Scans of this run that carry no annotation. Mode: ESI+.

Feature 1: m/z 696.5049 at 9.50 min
mz,intensity
115.1112,6
117.0918,6
173.1528,13
231.1941,3
233.1724,3
685.0149,10
685.5234,8
686.0201,4
693.5311,100
694.0325,99
694.5336,44
696.5104,87

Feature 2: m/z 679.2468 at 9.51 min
mz,intensity
117.0922,7
214.1547,4
233.1788,4
283.2644,6
284.2670,3
337.1037,56
338.1045,12
339.1105,5
356.7832,4
365.1346,100
366.1375,19
367.1406,6
379.2436,6
391.2421,4
401.2322,4
675.5069,4
676.6058,5
677.5653,7

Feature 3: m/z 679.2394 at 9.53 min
mz,intensity
173.1547,4
175.1334,3
231.1933,4
233.1747,6
283.2584,4
337.1034,57
338.1049,16
339.1076,5
365.1348,100
366.1378,18
367.1420,9
379.2449,4
676.5176,4
677.5681,4

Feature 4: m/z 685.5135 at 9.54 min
mz,intensity
111.0872,12
115.0770,11
115.1098,14
117.0956,11
173.1516,39
175.1332,12
231.1917,29
232.1894,18
233.1756,15
249.2022,12
269.7195,29
270.2191,12
280.2610,15
289.2380,13
291.2122,11
327.7596,12
347.2743,14
357.2813,15
365.1321,13
367.1366,14
388.2702,11
401.2331,15
403.2390,12
405.3195,12
411.3586,14
540.3983,13
598.4426,11
626.9695,16
681.5497,13
681.8600,34
682.5671,35
682.8323,14
683.1705,17
683.5014,25
683.5742,29
685.5147,100

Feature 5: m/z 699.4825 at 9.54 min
mz,intensity
115.1116,3
173.1536,10
309.2765,13
310.2858,3
687.9944,5
696.0092,60
696.5099,100
697.0117,54
697.5117,15
699.4891,29

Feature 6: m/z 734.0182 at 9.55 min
mz,intensity
115.0767,9
133.0848,10
137.1008,9
148.1222,10
173.1522,9
203.1395,10
233.1554,9
255.2293,15
256.2328,10
283.2657,10
301.0878,9
309.2774,100
310.2810,29
313.2479,10
317.2154,11
337.0991,10
356.7867,11
365.1375,12
409.2791,11
419.2441,15
441.3566,14
536.3572,11
676.5594,9
698.4910,11
699.0044,16
699.4728,9
730.5222,11
731.5431,73
732.0462,57
734.0258,28

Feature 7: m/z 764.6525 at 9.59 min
mz,intensity
108.0903,7
109.0972,6
117.0943,8
135.1154,7
153.0896,7
181.1994,7
195.1801,6
201.1355,7
204.1495,8
233.1584,8
271.2397,6
277.9206,6
283.2619,83
284.2632,31
284.8774,7
289.2361,7
290.7224,7
291.2039,6
307.2636,15
345.2107,6
357.2000,6
365.1280,12
407.2960,7
415.3440,6
418.7911,9
430.3637,6
445.3438,6
450.3252,6
458.6792,6
474.3609,6
575.4355,6
620.4551,7
747.6038,7
762.5376,9
762.6583,23
764.6616,100

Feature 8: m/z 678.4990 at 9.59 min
mz,intensity
283.2643,5
337.1037,49
338.1058,12
365.1351,100
366.1388,20
367.1418,3
675.5111,5
676.4714,3
676.4915,3
676.6044,7
676.9846,3
678.5061,9

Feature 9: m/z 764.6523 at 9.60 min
mz,intensity
108.0882,6
117.0933,13
123.1161,8
135.1177,6
141.1111,9
157.1210,11
205.1649,7
233.1797,6
245.2261,7
283.2611,100
284.2679,30
288.1822,8
298.7466,8
303.2167,7
304.9848,7
307.2681,6
310.2851,6
312.2996,9
316.2389,6
323.2136,7
330.2354,6
350.1932,6
401.2639,11
418.9662,6
467.6602,7
599.4457,6
646.5548,6
669.9514,6
727.5756,13
761.6341,8
761.6945,12
762.5312,7
762.6031,12
762.6167,10
762.6566,15
764.6557,66

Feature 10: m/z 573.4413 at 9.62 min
mz,intensity
97.1011,5
99.1097,6
121.0993,4
135.0090,4
189.0982,5
200.9578,4
219.1380,4
233.1219,5
239.1587,4
242.1720,4
247.2413,4
251.1549,4
261.1397,5
267.2337,4
270.2615,5
281.2515,4
283.2619,4
285.8311,5
309.2765,11
317.9026,5
324.2974,4
337.1020,20
364.2116,6
365.1317,11
367.3524,4
371.3222,5
381.1168,4
395.3636,4
397.1485,4
397.3466,5
474.4084,4
541.4246,4
555.4527,4
557.3098,5
570.4739,5
573.4480,100

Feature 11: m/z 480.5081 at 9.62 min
mz,intensity
102.0887,7
130.1221,6
141.1105,10
177.0941,7
185.0817,6
215.1974,6
221.1350,6
256.2592,15
257.2674,7
267.1311,8
315.9313,8
337.1026,6
345.2143,6
435.3665,4
457.3006,6
461.3655,7
478.3051,5
480.5144,100

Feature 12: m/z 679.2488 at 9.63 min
mz,intensity
115.1099,3
133.0991,3
173.1555,5
269.7159,3
283.2632,4
337.1042,45
338.1085,11
339.1084,4
349.2784,3
365.1341,100
366.1391,20
367.1410,4
675.9830,3
676.4966,5
676.6085,4

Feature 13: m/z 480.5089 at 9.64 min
mz,intensity
98.9811,6
100.0760,6
133.0504,7
141.1114,19
175.0149,13
182.0917,6
192.0073,6
211.0963,7
222.1118,8
225.0488,7
239.1488,6
240.1529,7
256.2632,11
337.1004,8
337.1320,6
363.1653,9
435.3615,4
463.4092,6
480.5110,100

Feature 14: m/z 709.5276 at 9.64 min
mz,intensity
309.2775,14
365.1356,100
366.1380,30
367.1411,7
707.5784,4
709.5300,9

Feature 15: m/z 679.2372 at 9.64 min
mz,intensity
255.2283,3
283.2640,8
337.1034,50
338.1059,11
365.1343,100
366.1357,25
367.1427,5
676.6086,6

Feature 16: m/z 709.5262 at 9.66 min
mz,intensity
309.2776,15
310.2812,4
365.1351,100
366.1391,29
367.1400,5
707.5757,5
709.5322,10

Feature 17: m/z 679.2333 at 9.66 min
mz,intensity
171.1024,3
173.1502,3
269.2476,4
283.2628,14
284.2621,4
298.7398,5
337.1037,52
338.1059,12
365.1344,100
366.1397,26
367.1454,4
478.3836,3
676.4912,3
676.6053,9
677.4774,4
677.5218,4
677.6040,5
677.6222,5

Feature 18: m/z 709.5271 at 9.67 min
mz,intensity
309.2769,11
365.1360,100
366.1390,21
367.1388,5
709.5300,11

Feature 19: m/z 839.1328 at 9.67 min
mz,intensity
115.1116,26
118.0926,12
159.1330,14
173.1506,25
175.1375,13
177.1107,12
227.2003,23
231.1985,13
233.1694,16
234.1766,12
249.1427,12
276.1735,14
309.2810,22
310.2839,12
311.2202,13
311.2882,13
341.2146,14
341.2697,13
361.2433,13
365.1335,15
419.2268,12
502.4072,16
518.9356,13
563.7823,12
608.5633,13
662.5414,12
719.5273,14
727.5143,14
827.0887,12
833.0745,15
834.7070,13
835.6505,19
835.7048,49
836.7015,15
837.1061,21
839.1309,100

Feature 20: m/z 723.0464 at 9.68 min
mz,intensity
99.0801,10
115.1108,16
117.0911,20
128.1499,10
155.1258,9
177.1254,10
209.1136,9
216.9188,11
283.2632,100
284.2653,26
295.2485,10
299.2005,9
299.2314,9
309.2759,13
327.2257,9
337.1017,13
356.7644,10
365.1330,10
381.1119,13
600.9217,10
714.0507,14
714.5386,12
719.5242,14
719.6136,17
719.8100,10
720.4863,14
720.6283,80
720.9034,9
721.3261,69
721.4769,16
721.5352,46
723.0534,70

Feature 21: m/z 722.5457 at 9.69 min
mz,intensity
115.1105,11
117.0914,8
173.1524,13
175.1339,5
231.1987,5
233.1727,4
243.1789,4
283.2630,31
284.2676,5
285.2635,5
308.2670,4
309.2766,5
381.1079,10
382.1144,5
530.9019,4
599.2712,4
705.5463,5
714.0394,5
714.5402,9
715.0421,5
718.6253,9
719.5382,7
719.6090,6
719.8796,11
720.2180,19
720.4975,7
720.5509,6
720.6370,26
720.8641,5
720.9945,5
722.5514,100

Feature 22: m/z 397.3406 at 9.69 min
mz,intensity
95.0881,6
105.0680,4
107.0490,4
107.9644,5
145.0989,4
149.0943,4
157.1007,10
159.1256,5
185.0928,5
195.1189,4
197.1310,5
202.1775,5
214.1753,6
229.1537,5
231.0899,5
233.2164,5
243.0302,5
283.1623,4
289.2896,5
299.1657,5
309.2113,5
313.1674,6
343.2303,5
377.3310,7
395.3725,3
397.3465,100

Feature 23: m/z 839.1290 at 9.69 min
mz,intensity
115.0745,9
115.1118,37
117.0902,22
133.0827,9
145.1205,9
161.0828,8
173.1501,26
231.1912,14
233.1727,15
307.2392,9
311.2913,8
321.2761,9
349.2641,10
360.7488,9
365.1380,13
369.2576,8
386.3048,10
427.3176,10
429.2768,9
459.2846,8
501.3351,9
559.3071,9
578.3969,8
645.5348,8
681.6246,9
810.7214,10
834.7100,15
835.1538,10
835.7044,17
836.1653,9
836.5388,10
836.7153,24
837.1407,9
837.5781,12
837.6180,15
839.1332,100

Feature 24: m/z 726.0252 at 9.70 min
mz,intensity
107.9644,9
115.0745,8
115.1112,23
117.0902,11
173.1529,24
175.1330,8
212.1782,8
233.1729,10
284.2708,7
319.7491,7
327.2152,7
337.1075,11
365.1350,14
366.1368,8
381.1056,24
382.1134,10
404.8887,7
412.3234,7
595.4518,10
714.0381,9
714.5477,15
715.5284,9
722.3226,9
722.4547,11
722.5530,78
722.6328,7
723.0532,94
723.5551,100
723.8699,11
724.0531,20
724.1911,10
726.0327,62

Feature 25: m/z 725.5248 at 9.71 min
mz,intensity
115.0760,7
115.1110,11
117.0895,15
127.0764,4
145.1252,4
173.1530,13
174.1544,5
231.1944,6
232.1881,5
233.1723,7
283.2639,8
337.0987,5
365.1352,5
381.1061,6
382.1147,4
443.3869,4
453.3871,4
714.0367,5
714.5538,4
716.0359,4
721.6195,7
721.8669,5
722.0355,6
722.3215,5
722.5540,71
722.6342,7
722.9703,5
723.0536,100
723.2259,5
723.4643,5
723.5580,37
725.5327,74

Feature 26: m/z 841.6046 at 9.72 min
mz,intensity
115.1085,7
117.0925,13
173.1519,31
175.1329,20
186.1355,8
214.1548,7
227.2012,18
231.1907,8
233.1741,19
243.1571,7
291.2123,8
349.2527,10
365.2789,8
421.4034,7
428.3125,8
497.3312,7
531.9052,7
662.6030,7
681.2999,7
686.8065,9
714.5073,7
717.5077,7
727.5330,7
757.6105,7
784.0327,7
830.1335,10
837.5764,9
837.6382,9
837.7234,8
838.1205,9
838.6361,76
839.1347,100
839.4931,7
839.6449,65
840.0938,16
841.6147,82

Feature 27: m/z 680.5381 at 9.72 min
mz,intensity
284.2682,4
337.1035,48
338.1069,7
339.1107,4
365.1351,100
366.1373,24
367.1396,4

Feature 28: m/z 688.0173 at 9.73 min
mz,intensity
93.0709,7
113.1291,8
133.1168,7
135.1176,7
149.1337,7
151.1084,7
179.1126,7
186.0838,7
222.1739,7
247.2366,7
249.1079,12
255.2355,9
256.2341,10
265.2094,8
283.2650,13
293.1715,7
309.2771,100
310.2823,29
400.2568,7
401.2219,7
616.9685,7
636.1724,7
683.3453,7
684.0091,9
685.0132,7
685.4905,10
685.5237,8
685.5826,12
686.0034,7
686.5079,8
688.0229,68

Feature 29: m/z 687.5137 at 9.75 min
mz,intensity
121.0994,12
133.0864,14
135.1154,8
207.0945,8
237.1419,8
255.2317,25
269.2482,18
283.2641,27
284.2661,21
287.0022,8
292.2755,13
295.2709,14
307.2702,8
309.2769,100
310.2818,32
347.2527,9
350.1894,10
365.1392,9
394.2142,9
395.3618,9
454.4312,9
684.0242,11
684.1796,8
684.5241,14
684.5773,14
684.8246,9
685.0410,17
685.1660,17
685.2803,9
685.4209,8
685.5046,20
685.5748,12
685.8061,8
686.0116,18
687.5167,73

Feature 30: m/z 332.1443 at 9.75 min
mz,intensity
105.0327,36
106.0368,6
149.0598,100
150.0651,23
265.9645,3

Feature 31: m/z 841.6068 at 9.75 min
mz,intensity
115.1107,15
116.1175,5
117.0917,7
118.0925,6
127.1099,5
133.0871,6
173.1532,19
174.1637,6
199.1357,5
203.1622,5
227.2022,11
231.1944,7
233.1721,11
247.1695,5
269.7160,5
272.1835,5
298.7432,6
303.2167,5
313.2725,5
341.3393,5
349.2564,6
365.1305,6
388.2880,5
396.3725,6
445.3241,5
466.4013,5
809.5434,5
830.1213,8
838.1258,6
838.5460,7
838.6329,100
839.0009,6
839.1343,63
839.6345,56
841.6163,53

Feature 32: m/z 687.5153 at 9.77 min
mz,intensity
121.0993,9
133.0877,10
133.1651,5
207.1374,7
213.1898,5
233.1524,5
247.2426,5
265.2518,7
283.2612,28
284.2712,8
295.1528,6
295.2569,9
297.2741,8
309.2782,83
310.2809,28
335.2929,8
397.3904,5
401.2342,10
403.2449,7
413.2843,6
467.4023,5
599.4644,7
684.4786,6
684.5412,7
684.5553,7
684.8255,7
685.4407,10
685.5002,17
685.5894,6
687.5205,100

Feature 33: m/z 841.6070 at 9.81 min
mz,intensity
115.1112,8
117.0892,12
123.9426,4
159.1330,3
173.1508,21
174.1535,4
175.1319,5
185.1340,4
214.1489,3
231.1958,5
233.1736,6
280.2627,3
281.2450,3
289.2396,5
292.2193,5
307.2493,4
365.1360,5
426.3273,4
571.4413,5
602.4284,5
664.6136,6
764.0097,4
787.2700,4
826.6597,4
830.0644,3
830.1068,4
838.1228,5
838.6368,100
839.1335,88
839.6393,60
839.7490,4
841.6147,69

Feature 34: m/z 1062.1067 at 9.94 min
mz,intensity
98.0708,14
112.0861,11
119.0841,6
121.0665,6
129.0685,7
137.0938,7
141.1132,100
142.1193,13
152.0826,7
159.1129,7
179.1073,7
205.1535,7
209.1106,7
213.1085,8
220.9635,8
235.1419,7
264.9959,7
280.6917,7
317.1799,7
359.1414,7
415.2451,8
426.2204,6
481.1136,6
604.7629,8
615.3500,7
643.3737,7
643.5401,6
762.8558,7
773.6288,7
822.7542,7
849.2593,8
866.4078,8
913.7361,8
923.1716,8
923.4918,8
959.0386,7

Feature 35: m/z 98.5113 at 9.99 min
mz,intensity
87.5100,12
88.5098,8
89.5058,70
90.5062,8
91.0053,8
98.5122,100

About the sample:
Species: Homo sapiens
Mass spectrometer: maXis
Material: skin swab
Dataset: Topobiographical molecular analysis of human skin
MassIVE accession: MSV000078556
